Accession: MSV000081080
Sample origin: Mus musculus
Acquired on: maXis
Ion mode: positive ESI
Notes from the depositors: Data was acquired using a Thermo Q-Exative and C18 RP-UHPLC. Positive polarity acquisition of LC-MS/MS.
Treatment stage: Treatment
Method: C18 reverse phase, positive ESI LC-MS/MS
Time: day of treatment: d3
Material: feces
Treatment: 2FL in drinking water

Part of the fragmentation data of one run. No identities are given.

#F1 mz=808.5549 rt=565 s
117.090 5
118.094 4
197.114 2
233.174 3
375.235 6
433.283 3
447.293 6
464.305 2
549.359 3
724.486 3
779.529 3
799.184 2
806.552 3
808.554 100

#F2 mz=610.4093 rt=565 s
87.045 5
117.093 6
319.178 5
333.188 6
377.231 7
389.257 5
420.233 7
435.256 6
482.302 7
549.371 5
563.382 7
579.363 6
606.802 5
610.408 100

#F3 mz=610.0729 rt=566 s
115.078 7
117.091 10
157.124 7
331.204 8
381.238 6
409.248 11
410.752 7
445.271 6
491.305 6
493.295 7
507.310 6
551.339 7
607.713 8
610.071 100

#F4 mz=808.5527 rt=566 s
108.084 2
136.041 2
157.104 4
177.117 2
193.009 2
273.165 2
313.194 2
375.236 2
429.288 2
550.372 2
665.447 5
679.446 3
766.509 3
808.553 100

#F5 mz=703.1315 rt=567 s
117.089 4
133.085 8
163.004 4
166.089 5
175.134 5
351.225 4
373.226 5
419.261 6
497.323 4
548.848 4
607.404 6
669.401 5
682.434 4
703.129 100

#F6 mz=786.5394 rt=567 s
117.093 3
175.131 2
285.814 2
389.255 3
390.250 2
404.744 2
505.337 3
622.429 2
679.468 2
732.162 3
737.503 2
738.498 2
782.510 2
786.541 100

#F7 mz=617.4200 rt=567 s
313.194 48
351.224 33
371.242 25
374.226 34
377.211 25
393.972 24
403.252 24
435.254 23
447.294 27
490.313 30
505.343 32
540.005 100
558.019 23
563.368 24

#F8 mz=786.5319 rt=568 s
101.094 2
115.074 2
117.092 3
157.100 2
157.123 2
186.123 2
233.175 2
389.248 2
447.284 3
621.414 3
737.485 3
766.163 2
766.493 2
786.532 100

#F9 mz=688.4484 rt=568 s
99.082 3
115.076 4
117.092 4
175.134 5
177.110 4
437.233 4
475.304 4
505.302 3
505.337 3
548.350 3
593.384 3
662.455 3
679.452 4
688.447 100

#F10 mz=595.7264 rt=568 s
272.155 7
333.180 6
344.212 8
347.204 6
350.232 5
389.249 9
392.221 5
405.248 5
433.271 6
447.281 6
505.339 8
521.332 7
569.887 6
595.721 100

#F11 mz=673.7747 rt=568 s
117.087 4
172.105 4
271.149 4
391.226 5
419.254 4
424.263 4
460.287 4
468.295 5
477.309 4
519.307 4
521.318 4
623.395 5
672.187 4
673.773 100

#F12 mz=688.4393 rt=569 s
175.132 4
328.207 4
360.217 4
371.727 4
424.258 4
437.224 5
447.283 7
498.804 4
527.316 4
622.398 4
644.082 4
681.415 4
685.762 5
688.440 100

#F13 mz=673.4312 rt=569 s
117.089 7
177.106 3
331.208 3
347.194 4
359.191 3
389.241 3
407.224 3
417.250 3
432.257 4
433.262 3
447.276 4
607.383 4
621.407 3
673.429 100

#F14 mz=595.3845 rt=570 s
90.974 6
117.087 9
255.149 5
311.281 5
313.188 6
347.200 5
380.234 6
409.750 6
419.256 6
446.272 6
447.284 10
505.327 5
521.317 5
595.384 100

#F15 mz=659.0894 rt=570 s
115.076 4
133.084 7
144.074 6
257.131 4
284.813 4
405.235 7
431.254 4
468.297 5
477.309 4
549.345 7
619.388 4
654.368 4
656.723 4
659.090 100

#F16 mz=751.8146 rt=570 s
87.041 4
133.091 5
315.179 4
333.186 3
453.773 4
548.338 4
607.396 4
657.400 4
697.431 6
697.757 4
736.662 3
741.432 4
748.781 5
751.812 100

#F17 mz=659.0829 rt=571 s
99.075 4
115.072 4
117.088 5
133.081 5
157.118 4
366.216 4
389.231 4
410.251 7
419.253 5
483.273 5
491.272 3
505.317 4
597.331 3
659.083 100

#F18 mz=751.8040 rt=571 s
144.072 6
166.088 5
177.108 6
210.111 4
255.149 3
375.203 5
377.201 3
388.735 4
451.235 3
453.281 3
454.279 4
491.276 3
709.452 5
751.803 100

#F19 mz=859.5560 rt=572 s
87.046 3
115.072 4
117.090 4
147.097 3
302.197 2
390.237 4
395.213 3
447.279 3
477.287 3
535.328 2
621.415 5
709.445 3
767.486 4
859.557 100

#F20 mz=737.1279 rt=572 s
117.088 5
175.127 4
191.121 4
194.112 4
286.167 4
333.181 6
367.198 4
380.727 4
419.245 4
432.248 4
483.794 6
497.303 4
688.754 5
737.127 100

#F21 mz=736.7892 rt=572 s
115.071 4
133.082 6
177.105 4
313.182 4
363.182 5
418.230 5
454.250 4
463.266 5
476.270 5
511.301 5
512.803 4
593.363 4
637.388 5
736.788 100

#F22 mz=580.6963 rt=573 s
89.059 6
172.100 7
184.882 9
311.296 6
342.219 6
377.290 7
380.222 8
389.278 7
419.240 6
490.303 7
506.306 7
524.807 6
535.333 6
580.693 100

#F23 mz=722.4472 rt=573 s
99.078 5
115.070 6
144.069 6
177.113 5
352.203 5
377.193 4
387.212 4
396.224 4
421.221 4
490.297 4
497.279 6
681.420 4
719.445 5
722.447 100

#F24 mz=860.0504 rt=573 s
99.080 4
157.097 5
177.106 5
265.027 3
318.219 3
419.236 4
563.368 3
594.375 3
621.388 3
737.121 4
767.477 4
799.838 6
814.811 8
860.052 100

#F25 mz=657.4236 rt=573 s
133.082 75
157.113 52
313.189 52
331.198 83
351.209 52
389.233 76
425.235 54
439.272 49
454.259 57
505.318 66
506.319 62
621.395 67
639.151 62
654.401 100

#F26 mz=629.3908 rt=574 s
117.083 6
175.123 6
184.880 6
347.188 6
373.213 7
389.236 6
391.210 8
405.223 6
423.244 6
439.261 6
447.268 10
609.358 7
627.880 13
629.387 100

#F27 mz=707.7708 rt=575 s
115.071 5
117.086 5
133.082 7
233.161 6
396.219 4
425.738 5
463.260 6
505.309 5
609.352 4
703.512 5
704.746 4
705.096 5
705.755 4
707.767 100

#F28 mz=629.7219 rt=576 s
115.073 5
117.086 9
175.128 5
319.154 8
351.224 5
389.230 6
435.236 6
446.736 5
447.265 8
505.314 7
565.323 5
621.388 4
628.129 5
629.721 100

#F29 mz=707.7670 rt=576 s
117.086 3
166.086 3
205.134 3
391.211 3
403.222 3
435.232 3
446.749 3
477.274 3
497.294 3
565.327 2
637.376 2
651.394 3
681.409 3
707.766 100

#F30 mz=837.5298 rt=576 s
157.110 2
233.166 2
331.197 4
433.262 3
447.267 2
525.827 4
554.324 3
563.363 4
607.373 3
621.379 4
722.125 2
738.465 2
795.503 2
837.531 100

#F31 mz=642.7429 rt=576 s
133.079 83
342.192 59
374.212 67
380.230 62
389.228 100
432.248 59
437.757 58
447.270 77
468.279 92
551.308 82
565.327 66
577.344 62
619.360 57
639.384 74

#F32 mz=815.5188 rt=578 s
117.085 2
155.102 2
389.229 4
447.271 2
563.345 3
621.384 2
622.394 2
679.425 4
707.440 2
737.470 3
771.462 2
795.517 2
813.451 2
815.520 100

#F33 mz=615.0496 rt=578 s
101.054 4
115.070 5
117.085 7
275.137 4
313.179 5
347.184 3
357.213 4
405.226 5
417.241 4
446.254 4
447.275 9
505.311 4
579.339 5
615.046 100

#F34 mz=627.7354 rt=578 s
117.085 40
133.081 37
177.103 50
331.198 54
352.187 40
371.225 37
381.229 38
389.230 100
429.258 44
447.272 69
469.297 45
505.304 60
563.344 46
625.068 38

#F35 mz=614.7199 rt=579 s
331.201 4
380.229 4
389.232 9
405.231 4
417.741 3
438.270 4
446.770 7
447.281 6
449.251 3
463.276 4
533.335 4
563.357 7
612.404 4
614.719 100

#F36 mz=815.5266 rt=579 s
175.128 2
233.163 3
331.198 2
389.234 3
447.275 2
448.280 2
505.318 4
563.349 3
564.361 2
619.390 1
621.390 2
756.474 2
771.141 2
815.527 100

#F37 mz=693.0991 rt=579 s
117.089 2
175.127 2
197.115 2
233.166 2
389.235 2
439.260 2
465.249 2
505.299 2
505.316 3
512.305 2
518.823 2
566.345 2
621.394 2
693.099 100

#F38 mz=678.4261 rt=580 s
99.077 4
108.082 4
184.879 3
391.217 3
405.229 4
410.244 4
419.240 5
507.286 3
551.322 3
675.412 4
675.659 3
675.923 4
676.402 4
678.425 100

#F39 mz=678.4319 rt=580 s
99.080 3
115.073 3
151.082 3
233.167 2
371.233 2
380.725 3
388.230 3
396.232 3
439.253 3
465.255 5
630.401 3
675.419 2
676.658 2
678.430 100

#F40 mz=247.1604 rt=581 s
105.072 9
107.055 8
107.944 9
124.085 100
124.129 10
125.089 9
126.011 7
148.084 32
160.070 9
165.108 12
188.899 6
201.160 7
203.133 8
207.173 7

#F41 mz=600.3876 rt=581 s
108.082 5
117.087 5
157.119 4
233.172 3
245.124 4
299.182 3
380.233 4
389.242 5
419.247 3
447.277 4
505.309 7
563.352 4
593.363 4
600.385 100

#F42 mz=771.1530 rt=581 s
133.084 4
166.091 4
273.170 5
361.210 4
393.200 4
396.727 5
417.247 5
439.265 5
507.292 4
527.317 5
722.439 4
725.439 7
741.426 4
771.152 100

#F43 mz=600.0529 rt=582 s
159.134 3
175.129 4
233.165 3
313.190 3
331.203 3
389.244 4
409.265 3
419.251 3
438.271 3
447.277 4
467.294 3
477.294 3
563.367 4
600.052 100

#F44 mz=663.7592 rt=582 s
108.085 4
117.086 4
175.127 3
177.108 3
305.154 3
337.198 3
381.221 4
405.238 3
447.276 3
521.314 3
549.348 3
593.371 3
615.717 4
663.758 100

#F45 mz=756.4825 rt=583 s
328.193 3
366.223 3
417.251 3
462.270 3
506.302 3
520.304 3
556.329 3
577.343 3
644.424 3
683.414 3
707.437 4
707.785 3
708.129 3
756.479 100

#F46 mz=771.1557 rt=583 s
117.088 8
157.117 13
175.129 8
177.111 10
455.250 11
460.282 11
469.286 8
507.304 9
541.310 12
722.772 8
726.789 10
727.141 10
727.450 9
771.155 100

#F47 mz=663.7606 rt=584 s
89.060 4
117.090 2
133.084 4
313.189 3
351.703 2
389.240 3
468.290 2
491.309 2
493.278 3
521.314 3
563.356 2
646.168 2
652.422 3
663.760 100

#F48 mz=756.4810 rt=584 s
166.089 4
309.174 3
367.206 4
377.209 4
462.771 3
493.792 3
505.800 3
670.919 3
679.115 3
682.430 3
683.414 3
708.124 3
710.466 3
756.482 100

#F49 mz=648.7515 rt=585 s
89.056 5
117.089 4
205.141 4
291.219 4
347.190 5
366.218 7
389.242 8
391.217 5
402.747 4
447.281 8
489.807 4
505.324 8
621.402 5
648.748 100

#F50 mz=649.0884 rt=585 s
89.061 3
117.089 4
175.129 3
255.150 3
344.204 2
371.241 2
389.241 4
447.285 3
453.293 2
482.308 2
497.304 3
505.322 5
507.295 3
649.086 100

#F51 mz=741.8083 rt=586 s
99.080 5
117.087 5
144.074 6
175.130 3
307.173 3
403.227 3
405.233 3
448.289 3
453.277 3
461.803 3
539.290 3
547.328 3
621.401 4
741.808 100

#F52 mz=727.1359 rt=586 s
133.088 3
157.118 3
352.215 3
381.729 3
395.243 4
405.228 4
432.259 4
454.270 3
461.280 3
554.342 4
664.105 3
678.441 4
678.752 3
727.133 100

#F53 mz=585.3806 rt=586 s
118.095 5
184.911 6
233.168 6
364.230 6
401.241 6
419.251 7
433.266 7
447.285 6
491.308 5
505.322 5
547.351 6
551.358 5
564.326 6
585.379 100

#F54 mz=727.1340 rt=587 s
115.076 3
117.088 4
133.084 3
165.094 2
177.108 2
319.176 3
389.241 3
435.243 3
447.270 2
551.324 3
570.359 3
609.361 2
695.438 2
727.135 100

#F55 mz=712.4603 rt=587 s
117.089 4
133.083 4
391.223 4
405.238 3
410.248 3
417.251 3
461.792 3
497.304 3
502.324 3
579.357 3
658.407 3
664.097 3
710.451 5
712.457 100

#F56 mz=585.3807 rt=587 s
117.096 5
208.132 5
268.113 5
309.190 5
315.193 5
389.237 5
440.778 5
441.258 5
447.282 10
529.816 5
545.878 7
549.353 5
583.878 6
585.379 100

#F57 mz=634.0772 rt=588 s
115.075 5
117.089 5
158.960 4
233.171 4
285.165 4
388.238 4
389.239 6
419.249 4
447.281 4
505.323 5
507.304 4
631.398 8
632.140 5
634.075 100

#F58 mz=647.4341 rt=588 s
117.091 63
175.127 50
381.223 41
409.250 43
438.780 45
439.761 49
447.282 100
449.264 72
489.301 41
497.301 70
507.306 45
563.361 49
565.332 59
621.409 73

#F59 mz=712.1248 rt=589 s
99.078 2
117.086 2
133.082 2
144.074 2
402.242 2
418.256 2
447.287 2
453.278 2
579.352 3
653.382 2
663.758 3
710.208 2
710.444 3
712.124 100

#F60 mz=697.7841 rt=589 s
99.079 3
117.087 3
157.120 3
316.168 3
410.241 5
419.253 3
421.229 3
453.284 3
481.297 3
482.304 3
483.304 3
643.744 3
694.747 3
697.782 100

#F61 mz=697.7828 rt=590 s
117.086 4
175.125 3
177.110 2
329.181 2
361.208 2
366.215 2
391.218 2
403.239 2
410.249 2
429.267 3
563.360 2
637.393 2
649.412 4
697.781 100

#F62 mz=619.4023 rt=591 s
167.998 5
331.947 9
389.238 5
393.960 9
395.238 5
405.234 4
413.974 7
415.961 5
455.977 7
475.983 9
477.980 18
539.995 38
558.002 16
619.398 100

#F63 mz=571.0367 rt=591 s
88.075 8
121.065 8
184.885 8
269.135 8
297.114 7
372.927 8
409.263 15
438.774 10
447.277 14
505.312 13
531.147 8
563.354 8
569.118 10
571.037 100

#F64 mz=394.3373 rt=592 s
97.101 1
133.087 1
134.095 27
135.097 3
158.959 1
189.056 1
252.169 1
282.202 1
322.245 6
323.256 3
336.264 1
355.238 1
379.306 1
394.338 100

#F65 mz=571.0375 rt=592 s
79.063 9
211.180 9
301.140 9
312.320 9
383.224 10
447.279 10
448.288 9
482.055 9
505.327 26
545.360 10
554.372 9
555.683 9
564.459 10
571.037 100

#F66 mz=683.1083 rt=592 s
175.129 3
344.707 2
347.195 3
371.235 3
419.251 2
424.260 3
449.259 3
453.275 3
475.293 3
477.299 3
482.298 3
579.352 3
634.410 3
683.106 100

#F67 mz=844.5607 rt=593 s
117.089 4
273.181 4
447.281 5
505.324 6
679.448 3
735.468 4
737.476 7
790.495 6
790.840 3
791.169 4
791.497 5
796.543 4
820.175 3
844.562 100

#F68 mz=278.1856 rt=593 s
91.053 36
105.068 53
117.069 45
149.020 41
155.084 41
178.075 34
179.083 38
191.083 100
203.082 29
204.089 38
205.097 60
218.105 65
233.128 68
278.183 25

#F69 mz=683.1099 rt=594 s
108.084 2
115.073 2
175.132 2
389.243 2
402.257 2
482.300 2
487.318 3
490.302 2
504.821 2
551.320 2
621.402 2
667.417 2
679.917 2
683.110 100

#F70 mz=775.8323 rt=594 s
87.044 3
345.205 4
355.062 5
359.023 4
391.232 4
411.233 4
424.258 3
475.307 3
520.819 4
683.107 4
712.454 7
746.801 4
769.516 3
775.833 100

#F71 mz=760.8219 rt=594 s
117.088 4
133.083 6
233.168 4
377.209 4
419.248 4
483.289 4
505.325 4
527.315 4
709.452 5
712.465 5
712.784 7
713.121 4
758.135 5
760.823 100

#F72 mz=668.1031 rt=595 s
117.091 6
389.246 5
395.245 3
410.249 4
419.252 3
424.259 4
433.264 6
447.277 3
468.289 7
497.808 3
505.325 5
619.738 4
621.411 3
668.101 100

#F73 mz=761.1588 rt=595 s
133.087 3
175.128 3
209.129 3
366.230 3
381.231 3
513.314 3
593.376 3
679.454 3
709.450 3
712.463 3
712.795 5
713.457 3
740.465 3
761.161 100

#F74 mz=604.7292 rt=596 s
313.192 5
373.235 4
375.227 5
389.250 4
402.251 4
409.273 5
429.278 4
431.260 4
433.276 4
447.288 8
451.783 4
460.783 4
505.321 3
604.728 100

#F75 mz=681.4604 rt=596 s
374.720 51
380.242 49
388.237 46
409.257 63
438.280 58
447.285 100
461.779 49
490.300 51
505.327 85
519.328 55
563.367 51
564.378 54
667.412 55
679.442 53

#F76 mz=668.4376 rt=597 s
115.072 2
117.091 2
359.223 2
391.225 2
401.242 2
417.257 2
439.271 2
447.286 2
467.294 2
497.307 2
505.330 2
506.330 2
507.304 2
668.438 100

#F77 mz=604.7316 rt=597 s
117.089 3
179.117 3
233.171 4
375.232 4
380.252 3
402.248 3
431.272 3
433.263 4
460.287 6
490.824 3
518.831 3
559.072 3
598.514 3
604.730 100

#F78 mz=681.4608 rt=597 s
117.089 52
175.129 60
345.196 63
377.207 45
403.237 47
409.764 83
432.263 70
438.281 56
447.288 57
490.303 60
505.329 74
563.368 51
678.098 100
679.460 50

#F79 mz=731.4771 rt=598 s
99.079 4
151.086 3
175.128 4
333.188 4
359.215 3
459.281 3
461.791 4
682.775 5
683.114 6
683.456 5
725.458 4
727.808 4
729.138 3
731.477 100

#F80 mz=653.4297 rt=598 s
108.085 4
117.092 3
177.113 3
313.199 3
371.235 3
373.237 3
389.249 5
433.276 3
447.289 3
475.304 3
563.364 3
619.401 3
651.416 2
653.428 100

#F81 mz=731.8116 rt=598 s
133.084 3
157.121 3
373.207 3
377.221 3
389.244 3
403.745 3
446.275 3
526.329 3
579.374 3
623.394 4
683.131 3
683.448 5
683.781 5
731.814 100

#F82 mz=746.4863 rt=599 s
89.058 3
115.074 3
133.086 4
157.121 3
319.162 3
349.187 4
366.229 2
440.256 2
469.282 3
737.492 3
741.462 3
743.478 3
744.465 3
746.486 100

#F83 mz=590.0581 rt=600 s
273.178 3
371.237 3
380.742 4
389.246 9
390.259 3
438.281 3
438.795 3
447.289 6
494.307 4
505.351 4
560.928 3
563.373 4
587.399 4
590.058 100

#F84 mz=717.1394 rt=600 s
87.042 2
115.071 2
117.091 2
133.082 4
157.118 3
175.132 3
191.132 2
460.288 2
461.279 3
463.282 2
477.296 2
511.332 2
668.768 2
717.136 100

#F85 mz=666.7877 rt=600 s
117.088 69
175.133 45
381.226 58
389.246 43
409.258 58
447.287 100
468.800 58
526.329 46
555.358 50
563.373 48
663.094 51
663.439 42
663.780 66
664.115 43

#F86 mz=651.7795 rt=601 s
108.085 40
117.091 100
313.193 45
380.243 70
389.245 51
417.260 40
419.255 42
431.272 40
447.287 98
467.304 39
505.332 43
563.370 80
621.409 52
637.404 43

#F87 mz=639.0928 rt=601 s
361.215 3
371.231 4
389.245 5
419.256 5
429.275 3
447.287 2
467.315 2
477.303 2
505.333 3
525.355 2
535.334 2
563.374 2
621.410 5
639.091 100

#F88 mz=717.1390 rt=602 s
97.065 2
115.072 2
117.092 3
133.086 2
177.114 2
446.279 2
447.292 2
449.268 2
493.288 2
612.411 2
668.112 2
668.777 2
679.454 2
717.138 100

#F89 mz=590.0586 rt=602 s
88.873 5
115.075 3
313.199 5
331.210 2
389.245 2
409.263 3
425.259 2
447.296 4
448.290 4
525.354 3
545.363 3
563.368 3
564.985 2
590.058 100

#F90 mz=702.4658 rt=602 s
108.085 4
115.075 3
157.124 3
405.241 3
431.274 3
463.291 3
483.309 3
518.327 3
579.364 4
651.431 6
653.766 6
654.097 3
683.107 4
702.462 100

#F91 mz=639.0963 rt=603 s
389.250 2
395.252 2
409.262 2
424.270 2
431.277 2
438.286 3
447.296 2
477.306 3
505.337 3
511.339 2
563.377 2
593.393 2
621.413 2
639.097 100
